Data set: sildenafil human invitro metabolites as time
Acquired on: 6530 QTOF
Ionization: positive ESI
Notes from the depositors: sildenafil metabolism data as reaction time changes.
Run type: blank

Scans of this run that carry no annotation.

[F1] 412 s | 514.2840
100.056 12
112.117 21
127.037 28
186.124 81
251.017 16
258.862 27
274.898 36
279.771 24
302.830 32
315.885 12
329.840 35
356.808 15
366.070 33
366.788 18
370.738 42
374.116 100
394.762 20
471.105 14

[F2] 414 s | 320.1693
100.048 24
100.094 4
152.901 25
153.011 3
159.890 16
160.888 15
184.894 26
192.868 3
202.908 100
204.183 3
205.136 4
220.896 10
227.980 3
233.871 6
244.877 5
257.844 8
269.041 4

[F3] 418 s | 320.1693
100.046 17
120.957 14
122.946 29
125.057 26
126.943 13
136.924 18
137.898 10
145.019 12
157.003 11
158.104 33
159.887 19
160.895 25
184.891 19
197.850 35
202.905 100
213.850 14
215.184 9
312.742 32

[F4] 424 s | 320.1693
118.917 7
134.893 28
136.926 14
140.950 21
159.904 14
165.052 32
172.066 32
172.172 5
184.899 39
186.813 10
186.905 18
202.905 100
213.847 42
227.984 6
256.825 5
258.828 16
274.838 14
286.817 6

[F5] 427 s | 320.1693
100.049 95
101.041 30
118.917 66
140.948 16
144.917 37
152.903 50
164.909 15
168.899 74
172.886 17
183.905 16
184.890 19
185.892 74
201.868 30
202.904 100
220.906 13
224.874 15
231.851 29
240.830 12

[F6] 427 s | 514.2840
100.047 100
125.053 36
143.118 64
143.151 14
152.140 26
258.856 24
258.893 9
268.919 10
282.054 11
301.998 17
320.104 8
336.802 15
355.812 17
357.895 12
378.752 20
394.771 16
403.767 10
460.990 16

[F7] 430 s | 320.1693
103.940 24
110.020 24
110.976 31
140.944 32
147.902 22
152.903 15
158.900 20
159.900 83
171.868 23
182.909 15
184.883 15
197.121 14
197.857 22
202.907 100
220.918 74
240.828 16
256.826 68
276.853 23

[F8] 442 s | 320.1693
120.949 19
124.986 13
127.038 7
152.899 15
154.901 6
160.906 8
161.897 6
164.840 6
174.878 24
184.905 9
185.056 13
197.849 23
198.988 7
202.908 100
213.842 14
231.858 11
281.963 23
282.862 13

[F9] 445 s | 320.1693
100.076 4
112.963 17
122.939 11
126.057 25
126.972 5
136.931 12
140.911 30
144.925 12
152.903 17
176.078 7
198.119 4
198.935 17
202.813 17
202.908 100
202.955 19
203.217 5
214.866 11
220.915 17

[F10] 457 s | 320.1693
100.048 15
100.928 16
114.872 17
114.903 10
126.072 11
157.934 15
159.896 27
168.900 22
171.069 12
182.913 37
183.905 12
197.846 15
198.014 9
202.905 100
203.074 9
214.872 13
222.861 9
256.824 28

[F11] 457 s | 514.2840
100.049 66
111.044 10
117.052 4
135.975 5
143.110 14
182.038 8
209.135 14
217.127 19
254.827 17
267.167 4
277.857 5
311.899 9
326.820 6
341.769 9
387.766 10
481.749 100
481.883 7
482.009 5

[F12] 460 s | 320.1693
100.045 52
111.008 21
111.041 63
123.013 27
125.058 55
125.937 20
126.983 24
128.075 16
159.896 21
174.906 18
182.901 39
202.906 100
202.952 14
214.860 16
215.861 33
220.919 34
221.834 24
232.858 19
